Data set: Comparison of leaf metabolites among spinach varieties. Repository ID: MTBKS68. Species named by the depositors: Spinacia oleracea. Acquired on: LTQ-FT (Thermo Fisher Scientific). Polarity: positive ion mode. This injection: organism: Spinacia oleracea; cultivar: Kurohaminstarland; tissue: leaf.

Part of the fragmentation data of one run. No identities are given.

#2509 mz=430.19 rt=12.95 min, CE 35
very strong (over 60%) at m/z 215.02	232.85	250.95	394.50	412.49.
strong (25 to 60%) at m/z 280.68	294.71	393.71	411.65.
medium (5 to 25%) at m/z 173.29	182.23	258.74	283.21	421.73.

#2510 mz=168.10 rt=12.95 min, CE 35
very strong (over 60%) at m/z 151.16.

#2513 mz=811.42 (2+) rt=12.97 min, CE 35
very strong (over 60%) at m/z 736.79.
strong (25 to 60%) at m/z 680.24.
medium (5 to 25%) at m/z 666.17	680.98	722.93	728.09	737.46	788.47	1066.43	1164.48	1165.46	1166.52	1222.63.
weak (up to 5%) at m/z 1221.75.

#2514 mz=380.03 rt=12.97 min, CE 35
very strong (over 60%) at m/z 311.87.

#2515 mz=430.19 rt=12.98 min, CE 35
very strong (over 60%) at m/z 232.76	412.25.
strong (25 to 60%) at m/z 214.96	250.89	280.22	393.98	394.74	421.07.
medium (5 to 25%) at m/z 250.08	280.97	294.83	373.14	384.06	421.81.

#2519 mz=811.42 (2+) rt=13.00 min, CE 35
very strong (over 60%) at m/z 680.34	736.97.
medium (5 to 25%) at m/z 666.16	722.96	727.80	736.32	788.24	788.95	793.60	1066.41	1164.65	1165.50	1166.57	1222.46.

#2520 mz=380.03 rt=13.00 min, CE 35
very strong (over 60%) at m/z 311.97.
medium (5 to 25%) at m/z 311.36.

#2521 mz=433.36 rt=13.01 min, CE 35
very strong (over 60%) at m/z 199.28	389.08.
medium (5 to 25%) at m/z 150.18	227.08	229.27	271.10	286.22	314.12	344.26	390.00	399.17	410.36	415.07	424.00.

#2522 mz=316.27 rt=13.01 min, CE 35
very strong (over 60%) at m/z 199.22.

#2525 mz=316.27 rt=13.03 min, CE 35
very strong (over 60%) at m/z 199.26.

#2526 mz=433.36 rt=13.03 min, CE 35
very strong (over 60%) at m/z 199.34	389.17.
strong (25 to 60%) at m/z 381.99	415.06.
medium (5 to 25%) at m/z 226.85	271.18	314.11	342.22	343.76	372.61	387.30	391.01	398.99	402.98.

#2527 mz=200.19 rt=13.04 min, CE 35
very strong (over 60%) at m/z 129.22	183.35.
strong (25 to 60%) at m/z 72.31	114.25	115.25	128.20.
medium (5 to 25%) at m/z 60.39	73.29	89.32	90.42	131.24	132.35	182.26.
weak (up to 5%) at m/z 113.23.
